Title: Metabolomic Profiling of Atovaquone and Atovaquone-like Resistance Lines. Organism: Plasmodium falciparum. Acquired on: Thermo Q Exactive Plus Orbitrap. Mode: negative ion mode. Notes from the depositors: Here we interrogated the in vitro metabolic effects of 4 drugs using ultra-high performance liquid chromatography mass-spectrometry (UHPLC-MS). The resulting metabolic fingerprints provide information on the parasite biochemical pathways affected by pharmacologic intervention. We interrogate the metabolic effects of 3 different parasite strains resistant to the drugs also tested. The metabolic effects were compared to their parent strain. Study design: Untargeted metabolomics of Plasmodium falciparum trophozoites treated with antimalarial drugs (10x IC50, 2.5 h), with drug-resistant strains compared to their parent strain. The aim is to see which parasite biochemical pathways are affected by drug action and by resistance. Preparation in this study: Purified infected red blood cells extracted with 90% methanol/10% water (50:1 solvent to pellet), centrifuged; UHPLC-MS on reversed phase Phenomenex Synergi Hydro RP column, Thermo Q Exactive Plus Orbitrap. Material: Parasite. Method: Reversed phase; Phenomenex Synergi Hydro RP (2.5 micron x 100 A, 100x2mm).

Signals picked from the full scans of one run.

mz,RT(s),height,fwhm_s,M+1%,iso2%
313.239,1248,7.6e4,7,-,-
319.216,1248,7.6e4,7,-,-
512.407,1248,6.3e4,13,-,-
489.407,1248,5.9e4,4,-,-
369.313,1248,5.8e4,13,-,-
624.533,1248,5.7e4,4,-,-
265.181,1248,5.1e4,5,-,-
526.423,1248,5.1e4,9,-,-
795.519,1248,4.9e4,81,-,-
262.181,1248,4.8e4,8,-,-
512.444,1249,3.3e5,23,34,-
429.370,1249,2.3e5,7,28,-
354.265,1249,2.0e5,10,21,-
269.213,1250,1.1e5,7,18,-
344.281,1250,8.5e4,8,-,-
568.470,1251,1.7e5,7,38,-
702.599,1251,9.0e4,7,43,-
701.603,1251,4.7e4,7,-,-
368.329,1252,1.1e5,7,21,-
433.215,1252,6.8e4,7,28,-
511.375,1252,6.7e4,9,28,-
528.475,1252,5.7e4,11,28,-
658.592,1252,5.4e4,7,39,-
291.197,1252,5.3e4,6,-,-
404.306,1252,5.3e4,6,-,-
505.384,1252,5.2e4,14,-,-
355.297,1252,3.2e5,10,20,-
270.208,1252,2.0e5,6,17,-
330.229,1252,1.1e5,7,18,24
372.276,1252,1.0e5,7,18,-
572.338,1253,4.7e4,6,41,-
500.407,1254,1.1e5,6,28,-
476.363,1254,6.0e4,6,-,-
440.386,1254,5.6e4,6,-,-
424.344,1254,5.1e4,7,-,-
378.338,1254,1.4e5,8,25,-
367.216,1254,4.7e4,6,-,-
457.365,1255,1.3e5,23,-,-
501.392,1255,8.4e4,9,28,-
305.195,1256,5.1e4,5,-,-
